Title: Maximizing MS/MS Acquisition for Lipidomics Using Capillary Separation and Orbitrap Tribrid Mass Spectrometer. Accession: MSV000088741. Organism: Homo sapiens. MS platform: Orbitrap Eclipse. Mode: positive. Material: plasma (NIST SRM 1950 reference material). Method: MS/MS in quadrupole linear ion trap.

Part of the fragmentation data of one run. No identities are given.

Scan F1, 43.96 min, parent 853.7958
mz           Intensity
794.6860     51
597.4490     248
582.6121     128
580.5750     590
580.1121     116
579.5551     999
578.5580     388
577.6091     77
575.4800     62
571.4901     78
555.0180     103
554.6121     230
553.9040     92
553.5590     398
552.4830     414
551.6530     80
551.3521     55
549.4570     144
284.0280     100
239.2470     83
184.0680     405
148.9921     86
135.0900     171
120.9970     60
109.0040     131
107.0660     76
84.0850      52
80.9570      69

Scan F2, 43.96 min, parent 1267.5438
mz           Intensity
836.4720     233
752.3450     277
745.1750     999
712.8370     263
703.1790     680
701.1481     590
662.9620     275
660.7860     226
659.1380     377
646.8800     261
626.8750     431
624.6670     317
620.8840     378
618.9951     289
614.9220     359
613.0990     228
600.0721     238
499.0610     256
430.9270     322
384.9361     709
384.1910     307
369.7461     311
369.3760     815
353.3200     225
163.1040     379
161.1301     253
104.9470     602
94.9950      221

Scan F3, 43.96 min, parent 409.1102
mz           Intensity
391.4501     93
382.6690     95
366.9010     79
357.3450     83
356.9890     44
352.7820     134
349.2081     132
338.2610     49
301.0831     96
288.7850     59
270.9070     419
246.9060     89
241.0941     58
230.9220     78
228.9601     999
219.2720     63
212.2590     45
159.1261     50
153.0601     48
135.0381     47
133.0350     73
100.9931     88
96.9441      88
94.9580      79
88.9741      52
88.0451      47
85.0910      118
56.9930      60

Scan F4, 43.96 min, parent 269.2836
mz           Intensity
241.1351     20
213.0871     32
209.0670     32
195.1121     22
125.0850     30
109.1310     25
99.0691      999
95.0850      26
83.1050      44
81.0370      45
70.9910      26
69.0490      48
57.0251      75
55.0201      274

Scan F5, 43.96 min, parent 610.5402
mz           Intensity
610.5421     999
575.5671     204
557.5220     47
441.7780     25
426.9361     41
419.1801     54
414.8441     52
400.8590     31
355.0970     771
344.8810     30
339.1210     55
337.0491     41
313.1451     67
311.3150     108
299.0880     114
298.0060     27
284.9550     232
283.3101     34
281.0141     25
268.9090     37
238.9650     136
227.0590     29
225.2000     29
221.1560     69
166.9401     31
149.1560     45
91.1120      49
72.9650      58

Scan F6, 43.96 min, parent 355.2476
mz           Intensity
339.3031     90
296.0720     68
286.9710     69
285.9441     999
285.1200     317
270.0660     243
269.1261     65
268.1630     169
250.1880     170
249.2600     69
248.9270     72
227.1061     75
222.1121     76
177.0340     113
176.0881     89
165.1601     59
160.9630     101
102.0850     75
95.0620      101
92.0510      237
91.0460      781
85.0340      66
81.0120      61
74.0291      297
72.9891      748
71.0130      77
69.0420      98
56.9930      323

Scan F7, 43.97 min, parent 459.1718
mz           Intensity
383.3370     734
370.1900     173
299.9930     498
299.0360     284
296.0680     268
295.0471     144
281.9840     128
281.1140     110
240.0250     657
239.0650     464
228.1320     170
226.9431     145
225.8900     479
225.0900     615
222.0460     405
220.9720     486
167.9500     196
166.9230     501
159.0520     999
150.0370     171
148.9801     720
119.0751     261
109.0130     126
102.1150     133
90.9860      215
88.0600      199
72.9891      200
56.9530      151

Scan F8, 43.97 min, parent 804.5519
mz           Intensity
760.7730     27
751.6870     36
745.4580     403
744.6401     35
719.6130     27
692.0550     27
663.7110     85
621.5950     999
621.1880     109
607.5541     39
599.5030     153
597.1220     27
551.3830     128
551.0760     34
495.1740     85
450.0421     35
415.0530     26
334.7551     37
329.2690     34
326.1591     31
313.0730     37
185.1580     56
184.0610     410
146.9950     209
135.0050     50
109.0690     39
86.0251      156
81.0840      71

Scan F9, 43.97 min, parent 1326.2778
mz           Intensity
1113.6340    38
1059.5160    41
914.8340     39
782.1410     39
776.8401     42
675.0280     55
674.6310     238
673.5150     74
600.4590     43
520.7801     47
451.5480     53
439.1521     56
371.9621     43
369.3871     999
339.2121     135
273.2591     85
243.0970     99
229.1870     112
219.1050     81
189.0800     49
161.1101     59
148.1320     43
147.0920     211
137.1140     55
133.0720     54
125.0110     100
123.0151     120
121.0291     86

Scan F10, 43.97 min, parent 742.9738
mz           Intensity
701.0690     76
689.1310     158
619.9070     918
619.5081     77
618.9430     114
577.8920     106
577.4470     75
537.8890     999
536.8510     155
525.2180     105
524.8860     158
515.0050     68
511.0550     402
509.8271     72
495.7531     701
486.7971     68
482.7410     188
468.7661     237
467.9011     108
456.9481     77
453.7140     574
452.8630     66
440.8230     91
426.6650     438
411.7811     478
399.7400     139
355.9780     132
184.0991     439

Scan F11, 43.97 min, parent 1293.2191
mz           Intensity
1265.7111    81
1019.9350    206
890.7120     73
867.8430     76
806.7340     144
777.5190     118
754.7900     134
686.1930     122
648.8271     113
619.6440     72
611.7021     118
534.7680     78
446.9771     152
385.9710     164
369.4131     999
306.3290     131
259.3020     178
251.3150     89
249.9780     126
236.9810     160
228.9920     48
185.1870     95
146.9480     74
111.0971     68

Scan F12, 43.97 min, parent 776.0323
mz           Intensity
719.3430     468
719.0020     496
609.0101     644
594.9421     443
582.2550     204
581.9110     453
545.8951     784
539.9791     204
529.8470     188
518.7950     231
518.0750     322
517.0950     224
514.4380     254
513.9550     999
512.9161     493
487.2070     270
486.8181     391
484.6521     226
471.8470     549
467.9420     218
430.1800     204
429.8450     368
428.8670     569
428.2560     254
403.9000     488
403.0070     186
387.9150     203
358.7490     205

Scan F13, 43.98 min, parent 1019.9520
mz           Intensity
984.1450     49
477.3730     53
370.4290     65
369.4120     999
287.2301     63
261.0980     56
257.2610     52
243.1141     69
233.2001     83
229.2910     73
219.9420     48
203.0351     76
201.2020     40
193.0860     40
175.1760     73
161.1200     267
148.9920     108
147.1601     211
137.1570     47
132.9821     55
111.1420     110
109.0890     173
107.1190     50
94.9800      131
93.0471      58
83.0881      39
81.0390      111
78.9680      42

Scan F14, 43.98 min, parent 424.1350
mz           Intensity
407.2711     177
382.2631     72
381.9400     247
357.8380     90
355.8570     119
355.0470     141
354.1290     384
353.7820     384
353.3860     649
352.1861     99
336.7480     57
239.1010     93
202.1671     138
183.9840     59
158.9440     85
132.9891     154
123.0600     90
121.0600     71
102.1240     136
101.1240     66
99.0820      999
89.0141      229
84.9681      139
83.9291      58
81.0351      62
68.9221      119
57.0341      75
54.9091      122

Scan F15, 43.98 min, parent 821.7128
mz           Intensity
680.8171     258
638.6390     86
638.3370     103
621.7441     60
592.8071     72
576.5410     249
573.9420     187
550.8720     64
550.5461     341
549.4410     133
548.8140     53
548.5121     264
547.6310     145
524.5710     58
524.2531     51
523.4200     85
522.4020     143
521.6200     58
464.2310     70
312.3201     90
311.2410     50
237.2201     59
185.0590     113
184.0621     999
164.0130     60
135.1700     81
95.0130      99
86.1180      166

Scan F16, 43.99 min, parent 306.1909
mz           Intensity
288.9190     73
288.0941     177
271.3080     177
264.2220     220
263.8900     81
246.9970     71
246.0530     115
228.1780     88
217.0400     73
190.1210     77
172.0661     59
169.9790     83
161.8971     75
158.8520     83
146.9851     86
121.0670     75
113.0980     234
112.1050     59
110.9921     99
109.0971     74
98.9350      999
95.0760      133
81.0860      186
74.0110      156
72.9910      275
69.9630      122
68.9780      88
54.9770      115

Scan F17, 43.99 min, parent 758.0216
mz           Intensity
552.8890     81
510.8900     47
503.3710     25
503.0030     46
468.6920     22
429.0920     62
415.3391     30
414.9610     52
384.6620     42
358.9930     145
356.7220     34
355.0331     64
344.9060     41
299.1130     344
281.0451     48
239.0890     55
225.0151     37
221.1390     52
184.0531     999
166.9550     38
149.0260     49
125.0551     23
100.1340     61
86.1120      74
73.0040      37

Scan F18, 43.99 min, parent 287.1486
mz           Intensity
269.0190     309
231.1710     306
227.0970     345
203.1970     284
191.2310     248
189.0670     291
175.1490     999
163.1280     250
160.9830     981
149.0331     458
147.1440     722
135.1330     745
133.0540     689
123.1480     581
121.0980     396
119.0630     263
111.0111     980
109.0930     690
107.1130     603
105.1040     289
98.9890      660
95.0560      972
93.0160      282
83.0871      375
81.0680      741
68.9520      986
57.0440      515
54.9940      276

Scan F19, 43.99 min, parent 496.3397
mz           Intensity
496.3330     532
478.2480     126
440.1790     174
439.2320     36
384.1121     111
383.1240     52
326.9731     20
258.1540     27
184.0161     999
104.1161     675
88.9181      27
86.0790      64
56.9750      22

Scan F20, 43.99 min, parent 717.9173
mz           Intensity
658.1030     202
608.0140     668
580.9260     773
566.7960     261
544.8151     510
540.0000     205
525.0200     193
523.9380     385
516.9750     288
513.1151     378
512.7460     776
486.0970     283
485.7411     359
484.9210     209
471.1111     301
470.7040     636
468.7791     187
443.8990     481
442.7361     188
429.2291     181
428.6971     999
426.9290     194
425.7420     261
400.7060     332
399.7010     189
387.1540     207
384.8071     300
183.8820     264

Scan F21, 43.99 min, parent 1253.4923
mz           Intensity
1194.2640    84
701.4700     85
687.2770     79
661.2621     64
658.9630     130
644.7730     83
620.9191     999
619.8720     199
619.5500     62
617.1360     72
560.7220     83
538.9690     501
537.8260     117
534.9540     96
529.8470     108
525.7991     118
513.9510     71
511.7141     280
510.7790     61
496.9080     149
483.8361     98
465.1731     62
427.4991     71
425.8970     68
400.8260     92
384.8280     104
356.8170     65
146.9640     60

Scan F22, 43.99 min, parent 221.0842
mz           Intensity
208.9780     67
205.1520     31
180.9560     27
177.0300     94
166.9170     20
163.0610     33
159.1630     21
148.9250     999
138.9881     21
135.0901     30
121.1371     46
107.0101     34
105.1411     21
97.0590      41
95.0570      37
93.0530      107
92.0861      39
91.0240      180
89.0830      31
81.0580      24
75.0370      90
74.0160      34
72.9410      185
69.0980      21
56.9730      65

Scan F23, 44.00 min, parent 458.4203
mz           Intensity
423.3210     54
402.8600     125
402.2370     90
386.8360     53
360.6590     50
358.7940     182
358.3330     108
315.1930     58
311.0560     78
308.3270     653
291.2030     90
285.1360     75
203.0220     450
199.1191     217
195.1400     65
185.2380     103
183.9400     72
182.9220     57
181.1140     388
161.0621     55
152.9780     299
138.9561     94
128.0030     64
127.1080     999
121.0610     81
88.9980      53
88.0901      260
74.0850      56

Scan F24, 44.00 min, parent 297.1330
mz           Intensity
282.9320     147
281.1070     165
279.1480     49
237.0560     68
228.9140     152
227.7970     58
227.0370     999
226.0150     201
225.0430     291
177.0840     50
163.0870     45
149.1040     40
139.1300     63
133.0740     47
121.0721     79
109.1041     50
97.1010      150
95.0620      73
92.9841      61
91.0230      203
85.0341      60
83.0370      128
81.1010      135
72.9400      260
71.0480      174
68.9790      162
56.9260      236
54.9631      172

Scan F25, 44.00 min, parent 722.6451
mz           Intensity
687.6920     57
681.4710     41
663.0430     37
627.5211     46
607.3470     43
598.4780     246
576.5220     42
547.2480     32
509.7551     31
495.2551     104
494.4740     31
459.3260     32
451.3711     33
438.2190     49
423.2130     27
415.2520     31
410.3101     41
395.0700     30
370.7320     33
353.1830     50
263.7950     27
185.0900     71
183.9301     224
146.9221     100
104.1150     39
87.9361      30
74.0171      999
69.8951      29

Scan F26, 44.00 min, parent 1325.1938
mz           Intensity
1156.3320    144
1052.9600    72
958.2170     273
904.4930     85
807.4230     120
732.2180     83
674.6251     971
673.9830     290
673.6000     999
517.7200     199
488.8250     65
370.1210     106
369.1371     63
327.6710     138
313.9670     71
305.2191     370
287.2231     217
245.1070     62
217.1270     105
215.0931     165
189.0190     65
159.0270     79
135.1811     338
121.0790     161
119.1470     122
105.0770     83
93.0910      179
90.9540      64

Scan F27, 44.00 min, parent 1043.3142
mz           Intensity
699.0740     121
584.8920     185
562.8240     61
558.0110     99
553.0440     999
551.0211     88
536.8110     61
526.4660     98
525.8690     220
520.9980     61
518.8610     117
510.8571     333
509.8921     64
484.0410     67
483.7060     121
468.8710     193
468.4870     61
467.9451     64
458.8170     78
442.9141     160
441.7750     73
440.5251     81
426.8021     391
400.7491     144
399.8011     194
398.8380     60
384.7610     373
356.7920     368

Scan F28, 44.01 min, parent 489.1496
mz           Intensity
472.2310     62
471.3311     113
433.1201     168
428.9191     72
428.1590     104
418.8940     347
418.4341     51
415.2341     59
411.1820     556
404.4901     56
401.0031     377
393.2600     132
377.1520     148
373.3990     56
344.9080     62
342.1340     49
337.0901     61
330.8720     58
321.0700     87
201.9740     49
178.0251     96
166.8971     118
123.1030     541
118.9940     238
104.9690     999
102.9850     88
74.0300      126
73.0061      122

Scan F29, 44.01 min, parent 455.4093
mz           Intensity
437.5310     113
437.1240     53
413.4001     89
399.8021     72
386.0140     80
371.4310     37
358.0091     135
356.9360     41
355.7640     79
355.1680     38
231.1971     999
226.1691     39
213.2070     111
210.2540     46
202.1691     58
185.2010     40
167.1600     108
149.1510     207
143.0980     39
128.9940     43
125.0311     42
111.0550     88
96.9730      55
85.0931      80
83.0270      70
80.9381      38
71.0300      208
56.9400      85

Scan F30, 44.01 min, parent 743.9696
mz           Intensity
702.2130     81
701.8340     89
620.9150     915
578.8880     231
538.8940     999
526.2880     98
525.8510     191
511.8330     918
510.9830     90
497.2430     77
496.8481     766
484.6860     75
483.8570     154
469.7300     295
468.8140     92
455.3130     89
454.9410     491
441.7201     72
429.0210     91
427.7531     421
412.7530     739
411.6640     116
400.8220     83
399.7541     94
384.9220     110
358.9940     127
356.8411     138
184.0391     98

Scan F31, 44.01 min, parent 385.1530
mz           Intensity
370.1181     61
369.1631     144
358.6860     646
356.8651     76
300.9641     345
300.1441     71
299.0760     189
298.1140     93
296.9870     192
281.2340     75
240.9880     339
239.0480     280
230.9741     72
228.7970     125
227.0170     999
226.0720     304
225.0990     582
223.0910     369
222.0300     64
221.0280     303
168.9470     113
167.0580     275
150.9171     76
150.1000     93
148.9951     273
91.0280      243
74.0370      154
73.0030      289

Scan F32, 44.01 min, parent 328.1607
mz           Intensity
310.2080     34
265.1121     35
244.0480     21
243.0310     24
239.0320     999
233.9630     51
229.0440     30
226.9320     52
224.9890     303
221.1281     736
206.9830     23
159.0650     22
153.8850     24
149.0410     20
125.0490     30
98.9970      156
90.9901      69
83.0410      30
72.9591      96
70.9640      26
69.0171      33
57.0730      63

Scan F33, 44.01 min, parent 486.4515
mz           Intensity
486.4580     171
468.4200     49
444.1060     37
433.2870     62
403.0091     55
402.3210     45
385.8600     37
375.2310     33
373.8310     42
358.8021     61
358.2790     22
357.9080     52
356.6820     41
308.1420     34
202.2320     61
121.0201     34
102.1171     154
97.0110      22
59.9911      999
58.8990      57

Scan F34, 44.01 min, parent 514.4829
mz           Intensity
430.6920     29
427.2240     24
426.7180     110
400.7610     26
399.7560     35
399.1301     24
398.6940     59
385.0531     115
372.3480     21
370.6910     34
356.9700     88
133.0871     21
100.0590     65
88.0991      999

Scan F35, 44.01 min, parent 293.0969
mz           Intensity
275.1910     76
257.1680     32
247.0790     44
237.1070     51
235.1791     53
216.8480     36
201.8520     47
197.0951     131
192.9760     57
181.1161     83
177.1501     93
159.0350     38
148.9241     255
134.9910     34
131.0811     34
123.0940     907
121.1500     35
111.0241     45
109.0900     59
105.1210     40
101.9951     37
101.0871     999
97.0220      38
81.0771      71
71.0181      115
69.0030      40
58.9820      163
57.0330      139

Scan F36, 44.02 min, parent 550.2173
mz           Intensity
510.9431     184
497.1641     24
469.1571     95
468.7730     232
467.8840     23
426.8290     515
398.8321     29
384.7180     999
383.7840     24
371.8990     26
356.6660     321
355.8490     24
300.0520     22
299.0960     23
296.1140     24
242.0360     36
240.9340     42
239.9840     58
239.0830     66
227.0130     44
225.9301     38
225.0200     37
223.9250     22
223.0070     36
222.0270     59
221.1170     37
166.9930     23
149.0081     23

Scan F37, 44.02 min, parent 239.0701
mz           Intensity
221.0900     999
197.1210     107
192.9500     119
183.0860     96
179.0300     81
175.1960     102
165.0551     189
161.0841     83
151.0800     87
148.9891     88
147.0671     103
133.0170     209
123.1220     235
111.0650     92
109.0291     206
105.0240     436
95.0910      279
93.0780      93
90.9830      590
89.1190      386
85.0350      96
81.0130      203
73.0120      399
71.0200      172
69.0130      116
59.0190      167
56.9330      431
44.9360      605

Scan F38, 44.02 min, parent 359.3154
mz           Intensity
341.2730     29
270.0940     125
269.1270     69
226.1460     59
225.1210     25
109.0921     26
99.9940      381
98.9201      999
97.0730      30
85.0260      21
81.0460      47
56.9791      45
54.9260      67

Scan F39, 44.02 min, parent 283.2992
mz           Intensity
142.0240     999
88.1011      373
55.0160      103

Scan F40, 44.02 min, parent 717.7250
mz           Intensity
657.9480     221
607.8710     395
580.9560     585
566.9260     146
565.8881     251
545.0790     204
544.7220     132
525.8271     128
523.7941     366
516.8510     294
512.8940     999
495.9170     130
485.7930     270
484.7650     177
471.1510     192
470.7840     508
469.8891     225
443.9530     203
442.8061     155
428.8960     410
428.4460     177
427.8190     206
400.9070     159
386.7461     500
384.8000     192
358.6970     232
184.2230     200
183.9190     253

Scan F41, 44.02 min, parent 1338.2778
mz           Intensity
1028.3030    61
1018.3410    57
824.9390     131
721.8391     31
690.1581     126
680.6490     999
680.0340     47
672.5270     73
671.7090     143
656.4670     53
647.0590     58
630.9140     74
563.7010     48
478.7360     54
474.7090     70
454.4200     30
373.1260     55
369.7430     78
369.3470     83
356.7910     65
323.2070     163
301.0160     70
293.2470     81
263.9510     160
240.0840     74
147.1021     51

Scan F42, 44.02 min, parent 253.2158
mz           Intensity
235.1180     169
228.8120     263
225.0891     136
197.1610     880
179.1400     368
165.1251     128
157.1160     127
151.1100     228
146.9960     178
140.9970     607
137.1160     243
135.1320     121
133.1151     199
123.0251     222
113.0920     124
111.1101     123
109.0240     249
98.9940      999
97.1110      163
95.0630      448
83.0821      202
81.0440      359
71.0230      172
69.0891      357
67.0601      240
58.9280      185
57.0171      727
54.9420      145

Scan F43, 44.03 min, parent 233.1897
mz           Intensity
214.9660     376
205.0890     309
191.1200     504
187.2391     191
178.0860     352
177.0931     771
175.0721     219
172.9200     161
163.0731     242
158.9321     301
149.0161     345
147.0080     161
145.0030     191
135.0360     457
123.1011     172
121.0530     509
119.0900     147
108.9350     170
107.0501     354
105.0260     240
97.0900      267
95.0661      475
92.8830      276
81.0610      717
69.0270      262
58.9351      347
56.9110      999
55.0021      350

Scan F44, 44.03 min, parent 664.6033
mz           Intensity
622.8680     275
608.4141     469
607.4241     52
580.7150     63
552.9271     37
552.3530     757
551.3900     191
540.9010     340
540.0660     36
528.0201     70
513.9031     278
512.6780     35
498.9190     219
496.6681     99
496.2390     999
495.2920     457
485.7340     76
471.9750     76
471.6570     85
470.7710     67
456.7610     206
440.2220     182
439.1551     120
429.6740     110
414.8640     102
414.4770     68
387.0060     34
369.4220     159

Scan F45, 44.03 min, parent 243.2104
mz           Intensity
225.0610     190
215.2290     157
201.0690     403
187.1400     535
183.0530     158
173.0361     388
169.0220     218
161.0670     789
159.0910     301
149.0701     472
147.1390     727
145.1270     366
135.1231     734
133.0690     485
123.0621     173
121.0601     320
113.0240     620
109.1351     689
107.0881     406
105.0130     466
98.9521      187
93.0321      224
85.0191      140
71.0380      239
69.0020      144
66.9610      137
56.9640      361
54.9390      999

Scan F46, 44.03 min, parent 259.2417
mz           Intensity
241.1060     199
231.2210     190
217.0920     222
202.9850     198
189.1230     292
175.2090     636
171.0410     166
160.9901     533
147.0600     999
135.0270     262
133.1051     755
129.0660     248
123.0390     677
121.0950     678
119.0490     866
110.9670     377
109.0530     338
105.0320     791
101.0580     371
98.9560      385
97.0990      170
95.0700      398
90.8690      463
81.0100      424
68.9990      224
67.0101      170
57.0030      371
54.9540      461

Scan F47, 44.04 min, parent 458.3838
mz           Intensity
414.3551     71
402.4150     64
398.1600     60
387.1041     101
378.7150     101
356.9810     97
308.2810     782
290.9671     151
272.0721     71
265.1651     61
261.8281     68
243.2330     61
209.1060     70
203.2090     580
202.1930     98
199.0441     335
194.2171     76
181.0741     370
165.0370     102
153.0120     191
148.8831     67
143.0160     114
127.1670     999
109.0550     163
102.0771     400
88.0611      380
74.0980      132
70.9480      243

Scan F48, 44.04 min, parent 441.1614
mz           Intensity
398.7990     35
385.0070     61
381.1490     37
371.1530     22
357.1420     21
356.6861     161
352.0901     384
315.1760     27
265.1230     24
199.1270     29
181.1090     23
159.1450     73
152.9260     21
121.0060     24
109.0480     39
100.0880     22
99.0110      999
83.0190      26
55.0021      22

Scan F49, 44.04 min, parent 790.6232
mz           Intensity
607.6171     22
186.0551     105
185.0941     166
184.0421     999
142.0950     100
86.1041      60

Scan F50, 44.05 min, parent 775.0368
mz           Intensity
715.4171     58
714.9401     249
604.9811     301
590.9930     198
578.0601     352
563.9390     118
562.9540     68
552.0580     150
541.9580     439
540.9691     96
526.0101     124
524.9841     81
514.8990     47
513.8770     262
509.9330     523
508.8160     67
494.8130     56
482.8800     228
467.9300     370
466.7570     74
441.0960     86
440.6500     81
425.7010     401
400.0180     50
399.0890     47
355.8540     149
315.3531     999
314.3040     529

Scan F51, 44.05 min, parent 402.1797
mz           Intensity
314.2921     74
313.8840     145
313.3500     49
300.0630     210
299.0490     81
296.1310     438
295.0331     96
282.0770     42
240.0830     296
239.0390     232
227.9211     73
226.9160     79
226.0020     563
225.0570     352
222.0620     295
221.0901     272
185.0751     75
171.1580     127
167.8950     63
167.0181     175
150.1300     46
148.9710     138
128.9451     71
100.0490     296
99.0700      999
91.0300      68
73.0931      117
54.9560      61
